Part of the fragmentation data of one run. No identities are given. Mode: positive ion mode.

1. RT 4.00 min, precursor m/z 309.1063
#M/Z|intensity
84.8810|3
159.0391|20
235.0506|20
309.1070|100

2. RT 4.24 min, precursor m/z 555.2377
#M/Z|intensity
57.9934|4
62.9821|23
69.9707|4
87.9769|5
105.0035|100
109.1443|5
127.9695|27
187.0178|19
192.9420|5
286.0996|55
289.1132|19
311.0951|75
329.1057|8
370.0378|5

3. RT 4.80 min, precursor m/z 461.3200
#M/Z|intensity
75.0265|64
92.0527|11
166.8397|7
209.1316|10
249.0335|7
311.8029|8
335.2376|12
425.1657|7
452.0403|8
461.3246|100

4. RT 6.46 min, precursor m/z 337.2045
#M/Z|intensity
61.8149|5
65.5409|5
67.7097|5
77.9945|5
163.5432|5
184.2691|5
319.1933|26
337.2043|100

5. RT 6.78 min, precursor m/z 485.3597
#M/Z|intensity
85.9743|5
104.1105|5
355.0244|7
485.3627|100

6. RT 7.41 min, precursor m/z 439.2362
#M/Z|intensity
132.0226|6
319.1942|100
337.2038|93
393.2312|9

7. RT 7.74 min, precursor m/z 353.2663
#M/Z|intensity
57.0593|3
80.9480|20
90.9765|19
100.1314|4
158.9642|6
201.9503|4
229.1162|4
353.2663|100

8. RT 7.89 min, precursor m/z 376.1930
#M/Z|intensity
331.1350|5
333.1505|15
334.1694|4
335.1666|100
336.1695|12
353.1788|2

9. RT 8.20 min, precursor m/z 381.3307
#M/Z|intensity
81.9989|4
96.8807|4
129.0480|21
131.0279|7
145.0428|18
259.8481|5
314.2775|5
363.3199|7
381.3294|100

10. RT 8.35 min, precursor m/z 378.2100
#M/Z|intensity
72.9376|4
163.0165|4
184.8893|9
299.2900|4
333.1524|17
335.1651|44
337.1821|100
338.1870|7
353.1775|4
355.1924|77
372.7234|5

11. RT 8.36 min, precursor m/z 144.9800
#M/Z|intensity
62.9295|18
103.9556|13
121.9661|100
144.9821|3

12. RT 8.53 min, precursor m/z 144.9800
#M/Z|intensity
62.9295|19
103.9555|12
121.9661|100
144.9821|4

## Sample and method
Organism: Rattus
Mass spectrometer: Q Exactive
Preparation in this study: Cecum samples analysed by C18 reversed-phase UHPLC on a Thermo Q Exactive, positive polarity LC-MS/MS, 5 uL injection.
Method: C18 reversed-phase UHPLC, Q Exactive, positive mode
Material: cecum
Project: SEED - Rat Cecum
Keywords: SEED, CMI, rat, cecum
